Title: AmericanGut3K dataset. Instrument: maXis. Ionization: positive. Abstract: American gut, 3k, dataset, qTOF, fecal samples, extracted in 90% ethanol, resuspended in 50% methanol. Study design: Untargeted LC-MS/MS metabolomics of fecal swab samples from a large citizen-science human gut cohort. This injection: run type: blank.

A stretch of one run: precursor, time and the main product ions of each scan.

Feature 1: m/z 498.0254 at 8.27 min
# mz|abundance
475.3967|100
495.5742|74
117.0902|43
233.1772|41
476.4014|40
496.3177|39
81.0303|38
496.4322|30
452.4467|30
175.1290|29
239.1130|29
111.0825|26
172.0095|26
495.4634|26
495.5348|26
118.0930|25
233.1355|25
331.2287|24
157.1049|23
253.2442|23
171.0265|23
391.3014|22
478.3811|22
495.4133|22
469.1635|21
88.0492|21
133.0869|21
146.1158|21
200.1496|21
311.3195|21
483.3801|21
145.1069|20
159.1331|20
252.1525|18
423.3541|18
435.2701|18

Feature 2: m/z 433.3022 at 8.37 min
# mz|abundance
433.2984|100
98.9840|31
197.0124|23
213.0068|23
229.0025|22
194.9934|21
164.9865|17
214.9859|16
180.9797|15
198.9894|14
232.9960|13
179.0004|11
214.0073|10
281.1072|10
210.9919|9
230.0007|8
267.0883|7
247.0118|7
196.9765|7
283.0868|6
230.9988|6
268.0870|5
196.0001|5
431.3532|4
181.9836|4
282.1083|4
198.0072|4
351.1870|4
116.9967|4
182.9949|3
200.9993|3
179.9953|3
263.0961|3
151.0210|3
217.0004|3
427.9686|3

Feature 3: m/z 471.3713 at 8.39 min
# mz|abundance
471.3681|100
239.1146|60
171.0143|59
433.2994|38
469.3798|30
469.3534|29
153.0028|25
121.0150|25
155.0171|22
180.9797|17
197.0159|16
240.1200|14
173.0083|13
210.9885|13
247.0101|12
201.0770|11
241.7507|11
468.3551|10
180.0080|10
298.3700|10
427.2880|9
434.2901|9
222.1718|9
241.1052|9
244.9050|9
164.9839|9
450.3796|9
117.0903|8
213.0111|8
281.2503|8
204.0314|8
207.0948|8
231.0062|8
137.0081|8
198.9978|8
468.4417|8

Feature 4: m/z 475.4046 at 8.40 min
# mz|abundance
171.0145|100
473.3747|78
98.9836|69
391.3068|59
172.0141|50
433.2947|38
121.0124|37
419.2350|37
153.0043|36
213.0044|33
434.3085|32
224.1129|30
363.1724|30
229.0007|29
222.1025|26
117.0885|21
138.0083|21
155.0192|20
390.3114|19
215.0033|18
197.0070|17
435.2948|17
435.3636|17
178.9697|17
182.1533|16
389.2911|16
197.1566|16
233.1792|16
137.0079|15
143.1064|15
416.1823|15
189.0246|15
244.1827|15
293.1971|15
421.2753|15
118.0942|14

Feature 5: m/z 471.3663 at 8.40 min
# mz|abundance
471.3717|100
171.0162|88
153.0037|68
239.1153|47
469.3839|29
155.0184|24
469.3454|24
433.2986|21
137.0118|18
468.5355|17
213.0041|15
363.1741|14
223.1205|13
240.1116|13
154.9980|12
281.1000|12
469.4291|12
196.9782|12
255.2744|12
106.0469|11
307.1868|11
455.3793|10
121.0119|10
452.4023|10
226.2166|10
336.2617|10
453.1657|10
172.0194|9
291.2110|9
195.1003|9
199.0081|9
214.0010|9
154.0072|8
229.1149|8
333.2240|8
441.2890|8

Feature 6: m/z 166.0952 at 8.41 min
# mz|abundance
166.0973|100
124.0872|90
143.9698|10
125.0728|9
148.0907|9
83.0616|6
125.0885|6
84.0442|6

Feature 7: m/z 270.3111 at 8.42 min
# mz|abundance
270.3133|100
81.0700|4
127.9749|4
251.1982|3
255.2141|2

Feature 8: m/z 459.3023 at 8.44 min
# mz|abundance
403.2398|100
347.1791|98
459.3008|81
404.2432|42
291.1136|37
235.0522|35
348.1809|20
236.0539|11
292.1176|10
349.1792|7
153.0052|7
137.0103|6
147.1154|6
171.0118|6
239.1099|4
223.1160|4
405.2522|3
254.0608|3
391.3052|3
457.3517|3

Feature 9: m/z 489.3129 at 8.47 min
# mz|abundance
489.3127|100
433.2522|74
377.1886|73
265.0623|33
321.1248|32
487.3558|23
378.1879|22
434.2516|21
266.0619|7
322.1272|7
487.4200|6
189.0340|6
89.0600|5
171.0153|5
239.1478|5
407.2928|4
153.0036|4
471.4082|4
205.1225|4
380.1645|4
275.2463|4
239.1018|3
125.1367|3
133.0798|3
155.1863|3
454.2137|3
473.3780|3
79.0541|3
267.9639|3
379.1862|3
467.0873|3
110.0613|3
183.2101|3
358.1253|3
247.0045|3
484.3353|3

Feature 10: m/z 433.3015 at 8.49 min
# mz|abundance
433.2980|100
98.9846|43
213.0063|40
197.0117|30
229.0011|29
198.9914|18
214.9865|17
194.9980|15
247.0120|14
210.9916|11
281.1038|11
179.0013|10
267.0900|8
232.9960|8
180.0020|7
196.9773|7
214.0042|6
431.3415|6
230.9965|4
230.0006|4
116.9938|4
216.9980|4
218.0027|4
180.9805|4
248.0086|4
165.9856|4
267.1689|4
164.9863|3
195.9986|3
283.0804|3
249.0823|3
351.1841|3
182.9948|2
168.0706|2
199.9925|2
282.1042|2

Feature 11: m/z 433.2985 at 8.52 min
# mz|abundance
433.2983|100
98.9842|33
229.0011|26
213.0054|18
197.0109|17
194.9950|13
179.0023|13
198.9906|12
267.0902|12
214.9861|12
247.0125|10
431.3602|9
164.9864|9
180.9807|9
214.0086|8
231.0171|6
281.1017|6
210.9916|6
198.0109|6
233.0002|5
196.9725|5
230.0016|5
182.9969|5
199.9908|4
195.9959|4
351.1787|4
211.9920|3
268.0880|3
282.1060|3
217.0009|3
215.9853|2
265.0736|2
116.9942|2
183.9965|2
179.9995|2
200.9873|2

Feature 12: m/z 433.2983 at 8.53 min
# mz|abundance
433.2976|100
98.9837|38
213.0051|25
229.0013|24
197.0116|19
214.9858|18
194.9979|16
198.9920|15
180.9815|11
281.1076|10
232.9966|10
267.0894|9
179.0011|9
431.3504|8
247.0089|7
210.9894|6
229.9996|6
196.9746|6
116.9954|6
214.0054|5
198.0125|5
351.1868|5
283.0811|4
182.9983|4
217.0041|4
211.9866|4
268.0927|4
249.0058|4
231.0154|4
248.0119|3
285.0960|3
269.0893|3
164.9871|3
431.2451|2
230.9962|2
181.9811|2

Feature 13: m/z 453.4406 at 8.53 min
# mz|abundance
453.4440|100
198.1859|82
282.2811|69
436.4187|28
433.2967|23
283.2862|20
281.2988|16
197.1981|15
199.1886|14
299.3163|13
434.3029|13
184.1335|11
137.0106|10
215.2131|10
268.2977|8
198.9920|8
171.0116|7
186.1270|7
270.3155|7
165.1702|7
109.1039|6
300.3031|6
411.3259|6
438.4258|6
451.3507|6
125.1318|6
133.0990|6
195.1378|6
437.4180|5
451.4065|5
433.2561|5
95.0491|5
319.2288|5
450.4094|5
98.9852|5
196.9762|5

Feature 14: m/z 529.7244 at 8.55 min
# mz|abundance
117.0906|100
175.1333|85
233.1742|34
146.1107|29
115.0778|16
204.1521|14
176.1355|11
99.0801|10
108.0865|9
291.2196|6
77.0596|6
234.1778|6
157.1219|5
527.4312|5
262.1921|5
166.1264|5
135.1031|4
101.0939|4
137.1081|4
349.2627|4
449.4222|3
139.0797|3
292.2173|3
302.2083|3
159.1434|3
251.1889|3

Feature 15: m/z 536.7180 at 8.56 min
# mz|abundance
117.0901|100
175.1336|67
186.1276|43
233.1767|30
81.0302|26
282.2784|22
108.0858|20
146.1119|18
215.1460|16
99.0789|15
291.2174|14
118.0960|12
176.1335|8
234.1773|7
389.2588|7
407.2925|6
262.2058|6
195.1502|5
487.3209|5
363.1804|5
273.1851|5
400.3151|5
310.2342|4
157.1098|4
244.1669|4
302.2067|4
371.1015|4
260.1791|4
299.0628|4
302.7159|4
429.2765|4
255.1550|4

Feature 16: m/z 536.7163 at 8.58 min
# mz|abundance
117.0910|100
175.1322|63
186.1242|44
233.1765|25
244.1653|25
81.0313|24
146.1146|15
215.1439|15
118.0961|12
282.2799|12
291.2180|11
115.0743|10
389.2501|8
137.1061|8
204.1573|6
176.1380|6
101.0952|6
108.0882|6
299.3053|6
447.2942|5
234.1751|5
273.1873|5
407.3014|4
157.1018|4
273.6947|4
487.3200|4
429.2872|4
292.2171|4
349.2588|4
99.0829|4
166.1243|3
302.2105|3
371.2400|3
371.1069|3

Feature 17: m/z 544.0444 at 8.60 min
# mz|abundance
117.0904|100
81.0321|53
186.1213|46
175.1343|38
215.1447|34
244.1676|20
291.2150|20
233.1740|18
157.1009|16
247.8268|15
429.2818|15
157.1221|12
311.2146|11
273.1793|11
302.2151|11
487.3195|11
542.4169|10
87.0467|10
331.2171|9
99.0798|9
371.2413|9
168.1227|9
380.2456|9
389.2634|9
130.1049|8
409.2675|8
541.3702|8
101.0751|8
135.1051|8
407.2929|8
234.1707|8
438.2912|8
313.2022|7

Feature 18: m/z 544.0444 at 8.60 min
# mz|abundance
117.0904|100
81.0313|49
233.1756|45
175.1326|38
186.1233|35
215.1450|29
244.1705|18
371.2424|16
99.0797|15
115.0739|12
273.1956|11
331.2137|10
313.1983|10
146.1128|10
267.1762|10
130.0974|10
247.8318|9
248.1626|9
291.2155|9
409.2651|9
541.4242|9
389.2509|7
108.0858|7
137.1074|7
429.8023|7
467.3118|7
292.2260|6
79.0697|6

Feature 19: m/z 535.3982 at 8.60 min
# mz|abundance
117.0906|100
175.1333|60
186.1248|35
233.1751|30
215.1458|24
81.0312|21
118.0954|11
291.2160|9
146.1116|9
204.1518|8
349.2514|8
234.1786|8
429.2811|8
101.0960|7
108.0849|7
244.1640|7
99.0800|6
302.2063|6
115.0763|6
137.1063|5
282.2784|5
135.1031|5
447.3038|5
157.1056|5
389.2515|4
430.2908|4
371.2422|3
313.1983|3

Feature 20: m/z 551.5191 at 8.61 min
# mz|abundance
551.5154|100
282.2785|94
296.2590|75
295.2750|22
280.2633|21
297.2636|21
283.2843|18
313.2845|17
281.2979|17
299.3039|15
117.0893|12
535.5211|8
297.2893|7
81.0322|6
536.5261|5
300.3078|5
103.0773|4
508.5447|4
509.5479|4
118.0955|4
99.0811|4
178.1594|4
153.8779|3
185.1546|3
186.1231|3
534.4960|3
314.2892|3
157.1186|3

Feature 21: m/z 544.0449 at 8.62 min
# mz|abundance
117.0910|100
81.0317|55
186.1249|55
175.1346|45
215.1441|32
233.1775|22
291.2166|22
273.1871|22
244.1624|19
247.8302|19
429.2807|15
115.0728|13
101.0974|13
380.2481|13
371.2437|11
487.3301|10
302.2095|10
157.1067|10
541.4174|9
187.1219|9
387.2344|8
408.2552|8
447.2941|8
229.1543|7
228.8139|7
542.4006|7
389.2412|6

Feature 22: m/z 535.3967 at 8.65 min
# mz|abundance
117.0908|100
175.1334|67
233.1748|36
186.1238|30
215.1467|24
81.0310|23
108.0858|14
99.0795|13
291.2207|13
244.1657|11
87.0455|11
234.1798|10
204.1566|10
282.2834|9
157.1200|9
157.1038|9
118.0952|8
429.2804|8
115.0739|8
146.1106|8
176.1355|8
371.2391|7
101.0963|7
367.2696|6
487.3217|6
166.1310|5
137.1089|5
331.2096|5
389.2492|5
273.1861|4
447.2926|4
82.0345|4
349.2524|4
206.1422|4
407.2946|4
313.1962|4

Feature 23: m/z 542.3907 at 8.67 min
# mz|abundance
117.0920|100
175.1315|58
81.0317|52
233.1766|33
215.1463|32
244.1682|27
186.1265|25
157.1051|24
389.2560|22
291.2167|20
273.1866|18
115.0739|15
447.2926|14
302.7113|14
409.2702|12
331.2081|12
108.0877|11
313.2047|11
540.5267|9
82.0372|9
467.3090|9
409.7657|8

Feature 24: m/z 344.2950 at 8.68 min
# mz|abundance
344.2961|100
273.2114|41
274.2138|5
281.2358|5
272.1961|4
201.1145|4
163.0816|4
334.2892|4
340.3535|3
240.2428|3
195.1385|3
100.1161|3
327.2708|3
328.3059|3
179.1049|3
243.1397|3
269.3007|2
188.1453|2
285.0776|2
324.1353|2
258.1844|2
296.0578|2
328.2060|2
106.0828|2
243.2129|2
286.3182|2
334.0455|2
184.1009|2
342.2505|2

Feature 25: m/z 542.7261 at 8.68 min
# mz|abundance
117.0903|100
81.0311|57
175.1328|56
244.1674|55
215.1457|53
233.1743|49
186.1227|35
273.1874|26
505.3372|26
247.8283|24
351.2225|21
313.1941|20
429.2863|18
302.2044|16
115.0752|15
267.1794|15
447.2920|15
311.2973|14
380.2435|14
331.2232|12
438.7867|12
124.0844|11
283.2843|11
256.2635|10
99.0815|10
243.1572|10
526.4603|10
380.7463|10

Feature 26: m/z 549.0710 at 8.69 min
# mz|abundance
117.0914|100
282.2797|97
296.2575|93
175.1327|53
233.1744|34
313.2845|25
295.2726|24
299.3089|24
508.5539|22
204.1551|20
281.2939|16
176.1400|14
283.2824|14
297.2599|14
234.1764|13
349.2665|13
146.1091|12
87.0413|12
99.0790|11
185.1521|10
118.0947|7
291.2124|7
101.0960|7
279.2743|6
509.5416|6
547.4153|6
186.1250|6
297.3051|6
166.1267|6
547.5385|6
300.3049|6
280.2598|6
115.0738|5
291.2329|5
309.2300|5
292.2143|5

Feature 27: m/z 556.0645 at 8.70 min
# mz|abundance
117.0911|100
280.2623|77
282.2783|68
535.5200|67
536.5247|61
283.2809|60
215.1449|54
175.1349|48
553.5239|39
186.1256|37
244.1645|33
233.1724|31
81.0302|30
299.2997|29
281.2633|22
554.5249|21
298.2660|20
281.2924|17
552.5228|17
554.4301|17
279.2758|16
118.0942|15
284.2885|15
89.0616|15
300.3106|14
297.2607|13
99.0804|13
273.1836|12
296.2772|12
554.3658|12
298.3019|11
537.5120|11
214.9824|11
157.1257|10
233.0831|10
262.2067|10

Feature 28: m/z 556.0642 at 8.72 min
# mz|abundance
117.0909|100
175.1332|52
186.1232|32
233.1758|27
215.1447|23
81.0318|16
244.1668|16
535.5203|16
146.1130|13
291.2133|12
282.2774|11
553.5185|10
204.1543|10
99.0800|9
280.2627|8
536.5319|7
273.1877|7
118.0939|6
302.2103|6
101.0967|6
176.1366|6
137.1081|5
283.2823|5
115.0748|5
133.0893|4
554.3760|4
554.5352|4
407.2980|4
300.3135|4
87.0447|3
281.2662|3
255.1530|3
262.1962|3
408.3025|3
331.2237|3
389.2539|3

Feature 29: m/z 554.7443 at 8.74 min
# mz|abundance
117.0907|100
175.1321|62
186.1238|51
215.1449|41
282.2806|36
233.1741|30
551.5142|27
296.2585|19
81.0309|14
99.0799|14
291.2180|14
244.1662|14
535.5208|13
146.1111|12
552.5138|11
234.1773|11
204.1538|10
299.3063|9
313.1992|9
176.1350|9
108.0861|9
283.2823|8
281.2969|8
280.2611|7
118.0922|7
115.0753|7
273.1845|7
389.2489|6
313.2830|6
349.2598|6
536.5256|6
505.3377|6
429.2833|5
255.1513|5
545.3707|5
295.2733|5

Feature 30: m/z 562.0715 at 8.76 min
# mz|abundance
117.0900|100
175.1335|73
186.1239|55
81.0313|44
244.1680|37
233.1730|34
215.1450|32
273.1870|28
559.3792|25
265.2505|21
115.0744|16
247.8329|16
302.2034|15
283.2637|14
291.2183|13
282.2812|12
310.3128|12
331.2294|12
351.2221|11
157.1225|11
313.2027|9
429.2829|9
99.0820|9
204.1552|9
157.1061|8
185.1540|8
560.3809|7
100.0834|7
176.1314|7
516.8695|7
